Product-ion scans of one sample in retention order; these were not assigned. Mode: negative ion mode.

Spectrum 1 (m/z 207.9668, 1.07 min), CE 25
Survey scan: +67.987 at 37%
79.956=1.7%; 124.006=100.0%

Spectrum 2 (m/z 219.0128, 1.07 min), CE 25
83.012=1.9%; 83.049=6.4%; 85.028=3.8%; 88.039=7.9%; 89.023=100.0%; 90.026=2.5%; 91.027=8.4%; 99.007=6.2%; 106.140=1.2%; 111.007=6.8%; 129.017=16.3%; 131.110=1.1%; 135.029=24.6%; 137.034=3.6%; 145.049=5.7%; 145.061=4.5%; 146.081=1.8%; 147.084=3.5%; 151.024=46.2%; 170.960=1.5%; 172.975=19.6%; 173.008=2.5%; 175.110=1.3%; 190.986=16.9%

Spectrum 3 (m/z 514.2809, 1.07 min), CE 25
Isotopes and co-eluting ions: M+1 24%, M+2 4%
128.567=1.1%; 267.072=0.7%; 514.281=100.0%

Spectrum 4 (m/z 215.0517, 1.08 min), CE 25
89.023=98.8%; 103.038=100.0%

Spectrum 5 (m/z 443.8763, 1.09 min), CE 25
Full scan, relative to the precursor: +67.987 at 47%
112.983=21.8%; 113.023=22.2%; 124.005=100.0%; 150.164=10.0%; 168.040=9.9%; 191.993=74.2%; 207.967=21.2%; 226.179=18.2%; 316.042=10.0%; 417.154=10.9%

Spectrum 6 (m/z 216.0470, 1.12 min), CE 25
89.023=42.9%; 104.034=100.0%; 144.007=29.6%; 148.042=46.0%; 216.048=22.4%

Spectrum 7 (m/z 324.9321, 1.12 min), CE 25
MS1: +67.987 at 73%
75.916=3.8%; 89.023=100.0%; 112.984=11.6%; 129.141=3.7%; 145.060=18.4%; 157.010=77.6%; 157.034=4.3%; 165.092=4.3%; 172.984=8.3%; 218.194=4.2%; 263.199=4.0%; 267.072=16.3%

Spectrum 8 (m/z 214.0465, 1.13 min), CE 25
78.957=7.7%; 88.039=9.5%; 128.034=1.8%; 130.050=2.5%; 130.061=2.0%; 130.086=10.1%; 131.909=1.4%; 140.010=38.0%; 146.044=6.8%; 146.063=5.4%; 152.994=17.2%; 153.126=3.7%; 168.026=3.0%; 194.054=1.9%; 197.115=2.7%; 211.800=1.5%; 214.047=100.0%

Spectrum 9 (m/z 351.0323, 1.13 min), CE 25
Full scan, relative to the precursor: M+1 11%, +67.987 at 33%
80.066=2.1%; 89.023=1.9%; 112.983=10.2%; 135.029=7.4%; 168.032=2.2%; 195.137=5.1%; 228.254=2.4%; 267.072=100.0%; 267.098=1.8%; 283.067=11.7%; 305.050=2.3%

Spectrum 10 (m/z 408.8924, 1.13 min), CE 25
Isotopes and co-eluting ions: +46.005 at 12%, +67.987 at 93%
77.051=6.6%; 89.023=67.0%; 104.953=7.9%; 112.984=25.1%; 157.010=100.0%; 157.034=6.0%; 172.984=17.6%; 259.026=7.8%; 347.684=7.1%; 382.888=8.0%

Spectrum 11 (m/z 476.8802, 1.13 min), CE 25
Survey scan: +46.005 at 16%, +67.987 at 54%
78.089=13.5%; 83.990=13.5%; 89.023=36.4%; 110.929=17.9%; 112.984=22.7%; 157.010=100.0%

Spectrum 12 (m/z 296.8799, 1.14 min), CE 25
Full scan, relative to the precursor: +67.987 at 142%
117.054=20.4%; 128.958=100.0%; 141.126=5.1%; 145.060=7.7%; 168.018=4.6%; 197.153=8.7%; 213.048=6.3%

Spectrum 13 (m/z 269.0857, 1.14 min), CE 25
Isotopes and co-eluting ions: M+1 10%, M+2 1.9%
89.023=100.0%; 101.023=1.6%; 113.023=1.0%; 119.034=2.7%; 179.054=1.6%

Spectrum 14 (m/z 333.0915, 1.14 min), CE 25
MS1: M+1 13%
89.023=100.0%; 110.023=2.4%; 111.018=1.7%; 112.984=13.4%; 152.034=2.0%; 200.054=5.4%; 243.060=31.0%; 243.089=1.2%

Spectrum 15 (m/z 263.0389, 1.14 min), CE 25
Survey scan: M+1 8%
84.884=2.1%; 89.023=100.0%; 99.007=4.5%; 112.986=12.6%; 135.030=16.5%; 142.997=25.5%; 147.066=19.8%; 151.024=33.5%; 173.008=13.2%; 195.049=6.7%; 233.085=9.3%; 235.011=3.2%; 263.039=2.3%

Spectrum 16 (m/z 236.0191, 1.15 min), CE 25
79.956=1.6%; 88.038=1.2%; 89.023=5.5%; 103.918=1.4%; 124.006=100.0%; 168.025=3.4%; 229.800=1.2%; 236.019=6.5%

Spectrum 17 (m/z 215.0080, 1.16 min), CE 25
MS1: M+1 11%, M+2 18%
89.023=0.5%; 103.038=0.7%; 215.008=100.0%

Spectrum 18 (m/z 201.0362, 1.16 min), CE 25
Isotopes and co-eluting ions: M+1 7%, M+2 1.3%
89.023=100.0%; 201.036=10.6%

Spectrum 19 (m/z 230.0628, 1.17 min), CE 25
89.023=34.2%; 99.924=1.7%; 118.049=100.0%; 146.044=1.4%; 146.064=1.3%; 185.926=1.4%; 185.960=1.8%; 186.036=3.5%; 230.062=21.8%

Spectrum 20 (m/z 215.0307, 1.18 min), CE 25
214.959=0.6%; 215.008=100.0%; 215.046=0.7%; 215.056=0.7%; 215.126=0.8%

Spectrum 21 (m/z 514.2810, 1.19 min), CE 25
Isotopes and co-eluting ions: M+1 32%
97.906=0.7%; 124.005=1.3%; 191.993=1.2%; 267.071=1.0%; 475.582=0.7%; 491.503=0.8%; 514.281=100.0%

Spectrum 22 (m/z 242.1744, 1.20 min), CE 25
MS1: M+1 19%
78.957=6.9%; 88.039=1.4%; 89.022=5.5%; 109.039=2.6%; 130.049=2.2%; 130.060=2.4%; 130.085=1.6%; 152.994=7.4%; 168.026=4.2%; 168.041=27.5%; 171.004=3.5%; 181.158=5.5%; 225.147=15.6%; 242.174=100.0%

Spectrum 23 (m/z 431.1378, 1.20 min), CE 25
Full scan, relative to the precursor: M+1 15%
89.023=100.0%; 101.022=16.1%; 113.023=16.8%; 124.005=21.8%; 153.011=9.9%; 161.043=31.8%; 161.209=10.5%; 171.960=10.7%; 194.941=10.7%; 229.907=13.6%; 240.057=10.2%; 263.007=15.0%

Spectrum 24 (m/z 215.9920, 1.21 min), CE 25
89.023=3.0%; 104.034=7.9%; 144.007=2.1%; 148.042=1.4%; 215.992=100.0%

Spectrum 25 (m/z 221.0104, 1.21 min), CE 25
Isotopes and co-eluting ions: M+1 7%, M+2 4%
101.022=2.7%; 145.060=2.0%; 148.989=13.0%; 177.090=2.0%; 221.010=100.0%

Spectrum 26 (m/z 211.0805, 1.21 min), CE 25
85.028=1.7%; 89.022=5.4%; 101.023=17.1%; 113.023=3.7%; 115.038=1.3%; 119.033=3.5%; 123.987=1.5%; 126.903=1.7%; 131.033=1.6%; 135.029=1.3%; 149.044=2.3%; 167.070=1.4%; 167.106=5.2%; 167.142=7.0%; 193.070=9.3%; 211.080=100.0%

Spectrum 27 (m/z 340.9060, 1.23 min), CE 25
89.023=100.0%; 101.022=9.4%; 104.952=8.3%; 113.023=8.3%; 161.043=4.8%; 172.984=24.3%; 188.946=6.8%; 221.063=5.1%; 267.072=9.9%; 297.241=17.0%

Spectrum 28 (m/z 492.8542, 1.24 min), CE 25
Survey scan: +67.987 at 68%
89.023=44.2%; 112.984=21.3%; 157.010=100.0%; 172.984=22.2%; 173.080=7.0%; 239.942=8.0%; 240.973=8.8%; 350.729=7.0%; 369.331=8.1%; 408.283=12.6%

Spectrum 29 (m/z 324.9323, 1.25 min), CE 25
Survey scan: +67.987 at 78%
89.023=100.0%; 90.896=4.6%; 104.033=6.7%; 112.983=9.0%; 120.863=4.3%; 145.060=15.2%; 157.010=87.0%; 157.033=5.2%; 230.829=4.7%; 267.071=8.0%; 307.191=7.1%

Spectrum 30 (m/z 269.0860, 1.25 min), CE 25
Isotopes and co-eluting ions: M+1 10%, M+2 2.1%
89.023=100.0%; 101.023=1.6%; 113.023=1.2%; 119.033=1.4%; 179.055=1.3%

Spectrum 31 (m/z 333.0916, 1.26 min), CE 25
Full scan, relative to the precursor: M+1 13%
89.023=100.0%; 95.066=1.2%; 110.024=1.4%; 112.984=11.0%; 189.151=1.1%; 200.054=5.8%; 229.818=2.1%; 243.060=30.6%; 265.145=10.6%; 275.176=1.5%

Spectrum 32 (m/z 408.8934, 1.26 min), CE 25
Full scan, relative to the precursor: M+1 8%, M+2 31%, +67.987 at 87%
84.878=7.0%; 89.023=46.8%; 112.984=20.5%; 157.010=100.0%; 172.984=20.5%; 188.944=6.5%; 269.936=7.2%; 368.383=7.5%

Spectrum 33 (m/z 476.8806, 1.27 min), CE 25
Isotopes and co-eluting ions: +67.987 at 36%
83.033=6.5%; 89.023=31.1%; 112.984=15.5%; 157.010=100.0%; 224.998=7.9%; 228.091=14.3%; 295.740=9.6%; 356.200=7.2%

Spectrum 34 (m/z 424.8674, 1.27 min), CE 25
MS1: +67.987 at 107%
76.907=12.6%; 89.023=100.0%; 104.953=12.0%; 172.984=81.8%; 351.879=12.8%; 418.297=13.1%

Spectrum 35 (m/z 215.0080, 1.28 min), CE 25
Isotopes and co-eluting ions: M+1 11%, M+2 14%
214.959=0.7%; 214.969=0.5%; 215.008=100.0%; 215.047=0.6%; 215.057=0.7%; 215.125=0.8%

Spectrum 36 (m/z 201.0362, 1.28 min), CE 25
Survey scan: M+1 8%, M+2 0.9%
89.023=100.0%; 139.111=1.2%; 201.036=10.4%

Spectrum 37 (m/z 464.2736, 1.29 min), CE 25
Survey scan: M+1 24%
89.023=100.0%; 124.006=11.4%; 146.868=9.3%; 168.030=9.1%; 332.810=10.5%; 355.009=10.7%

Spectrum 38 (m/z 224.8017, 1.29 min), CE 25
89.023=10.5%; 96.958=1.8%; 101.023=1.0%; 112.984=5.5%; 119.034=1.0%; 126.903=6.3%; 131.011=6.1%; 144.878=1.0%; 147.012=1.0%; 156.998=0.9%; 157.010=5.0%; 181.122=1.5%; 224.802=100.0%

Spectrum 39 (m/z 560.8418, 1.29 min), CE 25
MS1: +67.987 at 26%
89.023=16.7%; 110.898=9.1%; 112.984=25.0%; 157.010=100.0%; 168.035=10.0%; 172.985=11.6%; 200.945=9.6%; 267.068=9.5%; 268.164=9.6%; 308.955=10.7%; 415.452=10.9%

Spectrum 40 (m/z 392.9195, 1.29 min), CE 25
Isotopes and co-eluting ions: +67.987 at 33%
89.023=41.2%; 89.028=9.2%; 112.983=13.7%; 126.007=7.7%; 157.010=100.0%; 250.106=8.3%; 265.145=26.5%; 283.702=8.3%; 330.755=7.7%

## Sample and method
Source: Mus musculus
MS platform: Thermo Q Exactive Plus Orbitrap
Time: 16 weeks
Genotype: LBP overexpression knock-in (LBP KI/KI)
Method: negative mode, reversed phase C18
Material: liver
Treatment: high-fat diet
Sample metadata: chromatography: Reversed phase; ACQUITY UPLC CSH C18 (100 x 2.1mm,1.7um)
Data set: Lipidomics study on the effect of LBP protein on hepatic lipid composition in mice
